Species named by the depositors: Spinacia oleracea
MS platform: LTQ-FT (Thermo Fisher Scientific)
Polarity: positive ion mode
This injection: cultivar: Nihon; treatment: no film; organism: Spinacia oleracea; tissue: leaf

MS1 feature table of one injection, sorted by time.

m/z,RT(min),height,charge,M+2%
308.001,0.63,1.3e4,1,83
270.146,0.63,1.2e4,3,-
270.313,0.63,1.0e4,-,-
405.458,0.68,1.1e4,-,-
810.388,1.02,1.8e4,1,-
405.207,1.02,1.8e4,-,-
405.458,1.02,1.3e4,-,-
309.998,1.02,1.2e4,1,-
203.098,1.02,1.1e4,-,-
1362.272,1.02,8.0e3,-,-
203.098,1.54,1.0e4,-,-
405.207,1.68,2.4e4,-,-
405.458,1.68,1.8e4,-,-
1361.771,1.68,1.5e4,1,7
308.001,1.68,1.3e4,1,105
818.417,1.68,8.5e3,2,-
270.146,1.68,8.4e3,3,-
1362.273,1.68,8.3e3,1,-
405.207,2.08,1.3e4,-,-
309.998,2.08,9.6e3,-,-
405.458,2.08,9.2e3,-,-
821.410,2.53,1.8e4,-,-
203.098,2.53,1.7e4,-,-
270.146,2.53,1.7e4,-,-
270.313,2.53,1.4e4,-,-
304.643,2.53,1.3e4,2,-
1360.771,2.53,8.2e3,2,-
405.208,2.57,1.6e4,2,-
405.458,2.57,1.4e4,-,-
818.418,2.57,8.0e3,2,-
405.207,3.89,1.4e4,-,-
405.458,3.89,9.5e3,-,-
308.001,3.89,9.4e3,-,-
1362.269,3.89,9.1e3,-,-
611.290,4.39,3.2e4,1,3
405.458,4.39,2.7e4,-,-
609.266,4.39,2.4e4,1,-
1360.769,4.39,1.8e4,2,-
304.640,4.39,1.5e4,-,-
818.416,4.39,1.1e4,2,-
309.998,4.39,1.1e4,-,-
829.392,4.39,1.1e4,2,-
614.289,4.39,1.0e4,-,-
691.075,4.39,1.0e4,-,-
822.412,4.39,9.3e3,-,-
552.863,4.39,8.1e3,-,-
270.146,4.46,2.1e4,3,-
203.098,4.46,1.6e4,3,-
270.313,4.46,1.6e4,-,-
309.998,4.46,1.4e4,-,-
405.216,4.46,9.0e3,2,-
405.207,4.79,2.7e4,-,-
405.458,4.79,2.0e4,-,-
308.001,4.79,1.5e4,1,92
1360.769,4.79,1.3e4,2,-
304.640,4.79,1.2e4,-,-
203.098,4.79,9.5e3,-,-
1362.273,4.79,9.3e3,-,-
607.271,6.15,1.0e4,-,-
691.074,6.20,2.0e4,-,-
552.856,6.20,1.6e4,-,-
258.110,6.23,1.5e4,-,-
148.061,6.23,1.3e4,-,-
722.236,6.26,1.5e4,-,-
204.086,6.29,1.1e4,-,-
540.947,6.29,8.5e3,-,-
543.133,6.32,3.1e4,-,-
702.268,6.32,1.6e4,-,-
652.231,6.32,1.6e4,-,-
342.140,6.35,2.3e4,-,-
705.187,6.35,1.8e4,-,-
360.150,6.35,1.8e4,-,-
667.230,6.35,1.5e4,-,-
385.171,6.35,1.4e4,-,-
885.250,6.35,1.3e4,-,-
204.087,6.35,1.1e4,-,-
325.103,6.35,1.1e4,1,-
219.026,6.35,8.1e3,-,-
355.124,6.35,8.0e3,-,-
487.166,6.38,3.0e4,1,-
361.135,6.38,3.0e4,-,-
608.090,6.38,2.0e4,-,-
289.092,6.38,1.6e4,-,-
219.027,6.38,1.3e4,-,-
108.371,6.38,8.9e3,-,-
811.273,6.38,8.4e3,-,-
505.177,6.41,1.8e4,-,-
552.828,6.41,1.7e4,-,-
797.233,6.47,2.7e4,-,-
789.747,6.50,2.7e4,-,-
425.254,6.50,1.7e4,-,-
352.260,6.50,9.7e3,-,-
552.868,6.53,3.2e4,-,-
614.299,6.53,2.4e4,-,-
368.579,6.53,2.3e4,-,-
345.532,6.53,1.6e4,-,-
327.695,6.53,1.5e4,-,-
691.109,6.53,1.1e4,-,-
235.169,6.53,1.1e4,-,-
552.820,6.56,3.0e4,-,-
